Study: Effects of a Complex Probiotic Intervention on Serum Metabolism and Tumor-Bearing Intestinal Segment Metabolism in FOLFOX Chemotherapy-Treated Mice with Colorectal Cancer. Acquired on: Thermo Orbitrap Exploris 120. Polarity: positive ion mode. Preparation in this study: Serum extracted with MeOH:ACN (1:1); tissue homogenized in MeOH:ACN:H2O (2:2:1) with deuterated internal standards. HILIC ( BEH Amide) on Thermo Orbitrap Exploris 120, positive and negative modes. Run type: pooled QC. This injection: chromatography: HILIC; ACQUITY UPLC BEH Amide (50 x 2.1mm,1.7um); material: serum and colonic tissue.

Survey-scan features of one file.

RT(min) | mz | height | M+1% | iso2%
2.01 | 554.390 | 2.4e6 | - | -
2.01 | 516.305 | 2.1e6 | - | -
2.01 | 158.012 | 4.5e5 | - | -
2.02 | 963.638 | 2.9e6 | - | -
2.02 | 440.336 | 2.5e6 | 30 | -
2.02 | 492.309 | 2.4e6 | - | -
2.02 | 995.607 | 1.6e6 | - | -
2.02 | 532.280 | 1.4e6 | - | -
2.02 | 971.607 | 1.0e6 | - | -
2.02 | 370.259 | 6.9e5 | - | -
2.02 | 812.541 | 5.9e5 | - | -
2.02 | 377.146 | 5.6e5 | - | -
2.03 | 516.249 | 2.5e6 | 24 | -
2.03 | 949.624 | 1.8e6 | 43 | -
2.03 | 490.290 | 1.7e6 | 26 | -
2.03 | 138.055 | 1.7e6 | - | -
2.03 | 582.319 | 1.4e6 | 45 | -
2.03 | 786.600 | 1.1e6 | 42 | 20
2.03 | 574.316 | 9.8e5 | - | -
2.03 | 814.687 | 5.8e5 | - | -
2.03 | 460.281 | 4.6e5 | - | -
2.03 | 226.159 | 3.6e5 | - | -
2.03 | 575.123 | 3.6e5 | - | -
2.03 | 598.317 | 3.5e5 | - | -
2.03 | 684.205 | 2.6e5 | - | -
2.03 | 559.151 | 2.4e5 | - | -
2.03 | 832.511 | 2.2e5 | - | -
2.03 | 199.180 | 1.7e5 | - | -
2.04 | 291.070 | 2.7e6 | 11 | -
2.04 | 504.343 | 2.2e6 | - | -
2.04 | 584.371 | 1.6e6 | 36 | -
2.04 | 506.264 | 1.6e6 | - | -
2.04 | 758.569 | 1.6e6 | 50 | -
2.04 | 492.249 | 1.4e6 | - | -
2.04 | 466.329 | 1.0e6 | 27 | -
2.04 | 540.366 | 9.7e5 | - | -
2.04 | 562.325 | 8.8e5 | 33 | -
2.04 | 170.117 | 7.3e5 | - | -
2.04 | 533.324 | 6.1e5 | - | -
2.04 | 127.098 | 5.9e5 | - | -
2.04 | 436.281 | 5.7e5 | - | -
2.04 | 782.570 | 5.5e5 | - | -
2.04 | 171.149 | 5.5e5 | - | -
2.04 | 466.293 | 4.8e5 | - | -
2.04 | 784.583 | 4.8e5 | - | -
2.04 | 122.071 | 4.7e5 | - | -
2.04 | 211.039 | 4.2e5 | - | -
2.04 | 313.273 | 4.1e5 | - | -
2.04 | 149.023 | 4.0e5 | - | -
2.04 | 672.409 | 3.6e5 | - | -
2.04 | 97.076 | 3.5e5 | - | -
2.04 | 188.128 | 3.4e5 | - | -
2.04 | 86.060 | 3.3e5 | - | -
2.04 | 761.588 | 3.1e5 | - | -
2.04 | 114.091 | 2.9e5 | - | -
2.04 | 650.395 | 2.8e5 | - | -
2.04 | 582.292 | 2.8e5 | - | -
2.04 | 490.326 | 2.5e5 | - | -
2.04 | 84.081 | 2.3e5 | - | -
2.04 | 102.055 | 1.9e5 | - | -
2.04 | 344.228 | 1.8e5 | - | -
2.04 | 787.669 | 1.8e5 | - | -
2.04 | 695.425 | 1.6e5 | - | -
2.04 | 133.079 | 1.3e5 | - | -
2.05 | 174.102 | 2.8e6 | 10 | -
2.05 | 412.306 | 2.6e6 | 26 | -
2.05 | 558.319 | 2.3e6 | 27 | 21
2.05 | 248.168 | 1.6e6 | - | -
2.05 | 452.277 | 8.6e5 | - | -
2.05 | 231.141 | 6.2e5 | - | -
2.05 | 538.386 | 4.6e5 | 33 | -
2.05 | 88.076 | 4.3e5 | - | -
2.05 | 171.092 | 4.1e5 | - | -
2.05 | 279.159 | 3.8e5 | - | -
2.05 | 326.196 | 3.8e5 | - | -
2.05 | 514.230 | 3.5e5 | - | -
2.05 | 498.257 | 3.2e5 | - | -
2.05 | 219.076 | 3.1e5 | - | -
2.05 | 129.066 | 3.0e5 | - | -
2.05 | 159.076 | 2.9e5 | - | -
2.05 | 310.201 | 2.6e5 | - | -
2.05 | 807.573 | 2.6e5 | - | -
2.05 | 130.159 | 2.3e5 | - | -
2.05 | 129.102 | 2.1e5 | - | -
2.05 | 811.604 | 2.0e5 | - | -
2.05 | 526.431 | 1.9e5 | - | -
2.05 | 228.196 | 1.8e5 | - | -
2.05 | 210.110 | 1.8e5 | - | -
2.05 | 526.350 | 1.5e5 | - | -
2.05 | 145.076 | 1.5e5 | - | -
2.05 | 92.037 | 1.3e5 | - | -
2.05 | 910.549 | 1.3e5 | - | -
2.05 | 701.558 | 9.7e4 | - | -
2.06 | 288.217 | 2.6e6 | 17 | -
2.06 | 358.259 | 1.6e6 | 23 | -
2.06 | 169.076 | 1.1e6 | - | -
2.06 | 85.076 | 8.5e5 | - | -
2.06 | 452.313 | 5.8e5 | 25 | -
2.06 | 100.039 | 5.5e5 | - | -
2.06 | 583.255 | 5.3e5 | 36 | -
2.06 | 566.322 | 4.4e5 | 32 | -
2.06 | 588.366 | 4.4e5 | 29 | -
2.06 | 925.519 | 4.1e5 | 53 | -
2.06 | 694.422 | 3.9e5 | 58 | -
2.06 | 203.081 | 3.5e5 | - | -
2.06 | 315.134 | 3.3e5 | - | -
2.06 | 130.065 | 3.2e5 | - | -
2.06 | 381.253 | 2.9e5 | - | -
2.06 | 479.230 | 2.8e5 | - | -
2.06 | 177.066 | 2.5e5 | - | -
2.06 | 140.118 | 2.3e5 | - | -
2.06 | 162.066 | 2.0e5 | - | -
2.06 | 172.087 | 1.6e5 | - | -
2.06 | 90.055 | 1.5e5 | - | -
2.06 | 184.003 | 1.4e5 | - | -
2.07 | 462.335 | 4.6e5 | - | -
2.07 | 606.318 | 4.4e5 | 32 | -
2.07 | 324.061 | 4.1e5 | - | -
2.07 | 622.291 | 3.2e5 | - | -
2.07 | 84.044 | 2.6e5 | - | -
2.07 | 75.100 | 2.0e5 | - | -
2.07 | 135.003 | 1.7e5 | - | -
2.07 | 410.290 | 1.7e5 | - | -
2.07 | 170.012 | 1.6e5 | - | -
2.07 | 658.287 | 1.5e5 | - | -
2.07 | 614.484 | 1.4e5 | - | -
2.07 | 440.278 | 1.3e5 | - | -
2.07 | 195.061 | 1.2e5 | - | -
2.07 | 112.896 | 1.0e5 | - | -
2.09 | 454.329 | 3.4e6 | 25 | 4
2.09 | 240.102 | 2.5e6 | 16 | -
2.09 | 118.032 | 1.2e6 | - | -
2.09 | 440.314 | 9.5e5 | - | -
2.09 | 114.066 | 6.2e5 | - | -
2.09 | 248.131 | 3.5e5 | - | -
2.09 | 716.436 | 2.9e5 | 77 | -
2.09 | 72.081 | 1.9e5 | - | -
2.09 | 352.150 | 1.6e5 | - | -
2.09 | 137.107 | 1.2e5 | - | -
2.09 | 310.700 | 9.9e4 | - | -
2.09 | 96.922 | 9.7e4 | - | -
2.09 | 164.082 | 9.0e4 | - | -
2.09 | 230.121 | 9.0e4 | - | -
2.09 | 174.079 | 9.0e4 | - | -
2.09 | 146.081 | 8.9e4 | - | -
2.09 | 170.097 | 6.2e4 | - | -
2.10 | 388.306 | 2.9e6 | 23 | -
2.10 | 534.319 | 8.0e5 | 30 | -
2.10 | 332.218 | 7.9e5 | 13 | -
2.10 | 297.144 | 7.6e5 | - | -
2.10 | 274.274 | 4.3e5 | 19 | -
2.10 | 158.129 | 2.8e5 | - | -
2.10 | 101.071 | 2.4e5 | - | -
2.10 | 99.055 | 2.3e5 | - | -
2.10 | 552.403 | 1.9e5 | - | -
2.10 | 189.113 | 1.8e5 | - | -
2.10 | 354.200 | 1.7e5 | - | -
2.10 | 356.243 | 1.7e5 | - | -
2.10 | 370.174 | 1.5e5 | - | -
2.10 | 308.139 | 1.1e5 | - | -
2.10 | 739.452 | 1.0e5 | - | -
2.11 | 384.274 | 2.9e6 | 22 | -
2.11 | 319.126 | 8.9e5 | 14 | -
2.11 | 286.201 | 5.1e5 | 17 | -
2.11 | 598.290 | 4.0e5 | - | -
2.11 | 439.364 | 3.6e5 | - | -
2.11 | 170.079 | 1.3e5 | - | -
2.11 | 179.118 | 1.1e5 | - | -
2.11 | 212.092 | 1.0e5 | - | -
2.11 | 186.066 | 1.0e5 | - | -
2.11 | 115.050 | 1.0e5 | - | -
2.11 | 496.302 | 8.4e4 | - | -
2.11 | 126.074 | 7.1e4 | - | -
2.11 | 124.039 | 6.8e4 | - | -
2.11 | 600.469 | 6.6e4 | - | -
2.11 | 72.044 | 6.2e4 | - | -
2.12 | 562.350 | 1.4e6 | 31 | -
2.12 | 279.134 | 1.3e6 | - | -
2.12 | 524.277 | 7.7e5 | 35 | -
2.12 | 335.100 | 4.9e5 | - | -
2.12 | 536.371 | 2.5e5 | - | -
2.12 | 542.288 | 2.2e5 | - | -
2.12 | 135.092 | 2.0e5 | - | -
2.12 | 180.066 | 1.7e5 | - | -
2.12 | 276.098 | 1.6e5 | - | -
2.12 | 280.090 | 1.6e5 | - | -
2.12 | 149.071 | 1.3e5 | - | -
2.12 | 230.248 | 1.1e5 | - | -
2.12 | 121.065 | 8.4e4 | - | -
2.12 | 402.098 | 8.1e4 | - | -
2.12 | 202.180 | 7.4e4 | - | -
2.12 | 183.077 | 6.2e4 | - | -
2.13 | 512.371 | 8.9e5 | - | -
2.13 | 258.108 | 4.7e5 | - | -
2.13 | 273.181 | 4.2e5 | - | -
2.13 | 126.066 | 3.7e5 | - | -
2.13 | 550.314 | 3.2e5 | 25 | -
2.13 | 510.320 | 2.7e5 | - | -
2.13 | 296.064 | 1.6e5 | - | -
2.13 | 155.118 | 1.5e5 | - | -
2.13 | 206.118 | 1.4e5 | - | -
2.13 | 276.090 | 1.4e5 | - | -
2.13 | 101.107 | 8.4e4 | - | -
2.14 | 125.071 | 9.1e5 | - | -
2.14 | 186.112 | 2.7e5 | - | -
2.14 | 738.449 | 2.1e5 | 78 | -
2.14 | 382.259 | 2.0e5 | - | -
2.14 | 344.243 | 1.2e5 | - | -
2.14 | 140.082 | 9.8e4 | - | -
2.14 | 88.051 | 7.2e4 | - | -
2.16 | 536.335 | 1.8e6 | 28 | -
2.16 | 500.277 | 8.7e5 | 26 | -
2.16 | 274.201 | 2.4e5 | - | -
2.16 | 216.113 | 1.5e5 | - | -
2.16 | 198.062 | 1.2e5 | - | -
2.17 | 160.133 | 1.5e6 | 8 | -
2.17 | 273.048 | 4.5e5 | - | -
2.17 | 257.074 | 2.6e5 | - | -
2.17 | 508.340 | 2.3e5 | - | -
2.17 | 760.462 | 2.0e5 | 69 | -
2.17 | 526.350 | 1.8e5 | - | -
2.17 | 600.331 | 1.7e5 | 32 | -
2.17 | 199.087 | 1.1e5 | - | -
2.18 | 360.275 | 1.8e6 | 20 | -
2.18 | 358.259 | 1.3e6 | 18 | -
2.18 | 426.322 | 1.1e6 | 25 | -
2.18 | 150.064 | 6.4e5 | 5 | -
2.18 | 609.364 | 4.4e5 | - | -
2.18 | 333.171 | 4.0e5 | 23 | -
2.18 | 316.145 | 3.4e5 | 20 | -
2.18 | 166.038 | 1.9e5 | - | -
2.18 | 203.022 | 1.7e5 | - | -
2.19 | 534.318 | 7.7e5 | - | -
2.19 | 538.351 | 5.7e5 | 31 | -
2.19 | 99.092 | 3.7e5 | - | -
2.19 | 272.128 | 2.7e5 | - | -
2.19 | 373.274 | 2.2e5 | - | -
2.19 | 355.263 | 2.2e5 | - | -
2.19 | 550.291 | 1.8e5 | - | -
2.19 | 372.275 | 9.5e4 | - | -
2.19 | 265.117 | 7.2e4 | - | -
2.19 | 224.074 | 7.0e4 | - | -
2.20 | 498.319 | 3.6e5 | - | -
2.20 | 782.475 | 1.5e5 | 78 | -
2.20 | 237.149 | 8.6e4 | - | -
2.20 | 804.990 | 8.4e4 | - | -
2.20 | 342.227 | 6.3e4 | - | -
2.22 | 146.027 | 1.6e6 | 5 | 4
2.22 | 185.071 | 4.3e5 | - | -
2.22 | 202.098 | 4.2e5 | 11 | -
2.22 | 576.330 | 4.1e5 | 35 | -
2.22 | 376.143 | 2.4e5 | - | -
2.22 | 139.048 | 2.0e5 | - | -
2.22 | 113.046 | 9.5e4 | - | -
2.22 | 204.077 | 9.3e4 | - | -
2.22 | 139.915 | 8.7e4 | - | -
2.22 | 458.348 | 7.8e4 | - | -
2.23 | 180.102 | 3.1e5 | - | -
2.23 | 112.059 | 1.9e5 | - | -
2.23 | 578.346 | 1.6e5 | - | -
2.23 | 134.118 | 1.2e5 | - | -
2.23 | 340.137 | 9.5e4 | - | -
2.24 | 205.097 | 4.1e5 | - | -
2.24 | 255.080 | 1.8e5 | - | -
2.24 | 318.210 | 1.4e5 | - | -
2.24 | 527.661 | 1.2e5 | 74 | -
2.24 | 826.501 | 6.9e4 | 110 | -
2.25 | 108.056 | 2.3e6 | 5 | -
2.25 | 130.098 | 1.4e6 | 5 | -
2.25 | 330.228 | 6.8e5 | 18 | -
2.25 | 131.082 | 6.1e5 | 6 | -
2.25 | 81.045 | 2.6e5 | - | -
2.25 | 538.387 | 2.2e5 | - | -
2.25 | 557.012 | 1.5e5 | 93 | -
2.25 | 542.338 | 1.4e5 | 107 | -
2.25 | 114.128 | 1.1e5 | - | -
2.25 | 272.186 | 1.0e5 | - | -
2.25 | 170.129 | 8.7e4 | - | -
2.25 | 195.113 | 8.5e4 | - | -
2.25 | 512.986 | 8.4e4 | - | -
2.25 | 187.071 | 6.5e4 | - | -
2.26 | 282.049 | 2.7e6 | 10 | 6
2.26 | 266.075 | 2.5e6 | 9 | -
2.26 | 194.037 | 1.2e6 | - | -
2.26 | 220.137 | 1.0e6 | - | -
2.26 | 128.082 | 8.7e5 | - | -
2.26 | 509.161 | 5.6e5 | - | -
2.26 | 211.063 | 4.6e5 | - | -
2.26 | 97.040 | 4.5e5 | - | -
2.26 | 552.330 | 4.2e5 | 31 | -
2.26 | 196.034 | 3.4e5 | - | -
2.26 | 203.110 | 3.1e5 | - | -
2.26 | 169.061 | 2.5e5 | - | -
2.26 | 143.082 | 2.4e5 | - | -
2.26 | 102.066 | 2.3e5 | - | -
2.26 | 267.059 | 2.2e5 | - | -
2.26 | 172.097 | 1.5e5 | - | -
2.26 | 571.687 | 1.4e5 | 93 | -
2.26 | 206.118 | 1.3e5 | - | -
2.26 | 357.153 | 1.1e5 | - | -
2.26 | 525.135 | 1.1e5 | - | -
2.26 | 804.488 | 1.0e5 | 47 | -
2.26 | 367.026 | 7.7e4 | - | -
2.26 | 283.033 | 7.4e4 | - | -
2.26 | 361.118 | 7.0e4 | - | -
2.26 | 88.112 | 6.9e4 | - | -
2.28 | 144.066 | 2.3e6 | 6 | -
2.28 | 402.285 | 9.2e5 | 25 | -
2.28 | 400.270 | 4.3e5 | 24 | -
2.28 | 474.225 | 3.7e5 | - | -
2.28 | 152.071 | 2.3e5 | - | -
2.28 | 586.363 | 9.2e4 | 99 | -
2.29 | 332.243 | 2.1e6 | 17 | -
2.29 | 510.356 | 1.7e5 | - | -
2.29 | 150.077 | 1.4e5 | - | -
2.29 | 274.144 | 9.5e4 | - | -
2.30 | 175.063 | 4.7e5 | - | -
2.30 | 328.212 | 1.0e5 | - | -
2.30 | 158.118 | 9.7e4 | - | -
2.32 | 359.229 | 3.4e5 | - | -
2.32 | 236.165 | 2.2e5 | - | -
2.32 | 294.170 | 2.0e5 | - | -
2.32 | 285.131 | 1.8e5 | - | -
2.32 | 118.123 | 6.3e4 | - | -
2.33 | 258.109 | 4.2e5 | - | -
2.33 | 87.092 | 2.7e5 | - | -
2.33 | 398.254 | 1.5e5 | - | -
2.33 | 216.077 | 1.0e5 | - | -
2.33 | 608.321 | 6.5e4 | - | -
2.34 | 177.102 | 2.9e6 | 10 | -
2.34 | 70.029 | 4.7e5 | - | -
2.34 | 129.102 | 4.4e5 | - | -
2.34 | 151.087 | 2.0e5 | - | -
2.34 | 292.949 | 1.6e5 | - | -
2.34 | 120.056 | 1.5e5 | - | -
2.34 | 276.975 | 1.4e5 | - | -
2.34 | 250.038 | 1.2e5 | - | -
2.34 | 181.109 | 9.8e4 | - | -
2.34 | 119.064 | 9.7e4 | - | -
2.34 | 254.994 | 7.4e4 | - | -
2.34 | 359.150 | 7.4e4 | - | -
2.35 | 87.055 | 2.2e5 | - | -
2.35 | 108.048 | 1.2e5 | - | -
2.35 | 88.087 | 8.0e4 | - | -
2.35 | 184.108 | 7.5e4 | - | -
2.35 | 197.128 | 7.0e4 | - | -
2.37 | 130.098 | 2.0e6 | 6 | -
2.37 | 70.065 | 1.2e6 | - | -
2.37 | 260.053 | 4.0e5 | - | -
2.37 | 112.087 | 3.9e5 | - | -
2.37 | 448.210 | 3.6e5 | - | -
2.37 | 258.170 | 3.5e5 | 13 | -
2.37 | 316.212 | 2.6e5 | 16 | -
2.37 | 176.082 | 1.4e5 | - | -
2.37 | 139.098 | 1.0e5 | - | -
2.37 | 688.346 | 1.0e5 | - | -
2.37 | 203.093 | 8.7e4 | - | -
2.37 | 174.112 | 7.1e4 | - | -
2.38 | 248.103 | 1.9e5 | - | -
2.38 | 263.139 | 1.6e5 | - | -
2.38 | 664.346 | 1.0e5 | - | -
2.38 | 168.074 | 7.2e4 | - | -
2.39 | 244.079 | 6.1e5 | 10 | -
2.39 | 332.243 | 2.4e5 | - | -
2.39 | 182.027 | 1.0e5 | - | -
2.39 | 270.113 | 6.4e4 | - | -
2.41 | 176.147 | 2.7e5 | - | -
2.41 | 204.087 | 2.1e5 | - | -
2.41 | 366.227 | 1.3e5 | - | -
2.41 | 188.092 | 1.1e5 | - | -
2.41 | 104.992 | 1.1e5 | - | -
2.41 | 210.073 | 1.0e5 | - | -
2.41 | 154.061 | 9.9e4 | - | -
2.41 | 222.097 | 8.8e4 | - | -
2.41 | 186.075 | 6.2e4 | - | -
2.42 | 175.087 | 2.5e6 | 11 | -
2.42 | 192.113 | 2.3e6 | 10 | -
2.42 | 172.063 | 1.3e6 | - | -
2.42 | 83.060 | 7.3e5 | - | -
2.42 | 191.095 | 4.2e5 | - | -
2.42 | 155.060 | 2.9e5 | - | -
2.42 | 388.216 | 2.6e5 | - | -
2.42 | 112.059 | 2.5e5 | - | -
2.42 | 326.146 | 2.4e5 | - | -
2.42 | 330.227 | 2.1e5 | - | -
2.42 | 259.069 | 1.8e5 | - | -
2.42 | 174.068 | 1.6e5 | - | -
2.42 | 161.071 | 1.5e5 | - | -
2.42 | 146.060 | 1.3e5 | - | -
2.42 | 156.068 | 1.1e5 | - | -
2.42 | 155.129 | 8.6e4 | - | -
2.42 | 187.097 | 7.6e4 | - | -
2.42 | 171.055 | 7.3e4 | - | -
2.42 | 268.152 | 6.4e4 | - | -
2.43 | 374.254 | 1.3e6 | 19 | -
2.43 | 146.118 | 4.5e5 | - | -
2.43 | 345.135 | 2.3e5 | - | -
2.43 | 364.854 | 1.8e5 | - | -
2.43 | 263.175 | 1.7e5 | 16 | -
2.43 | 144.113 | 1.6e5 | - | -
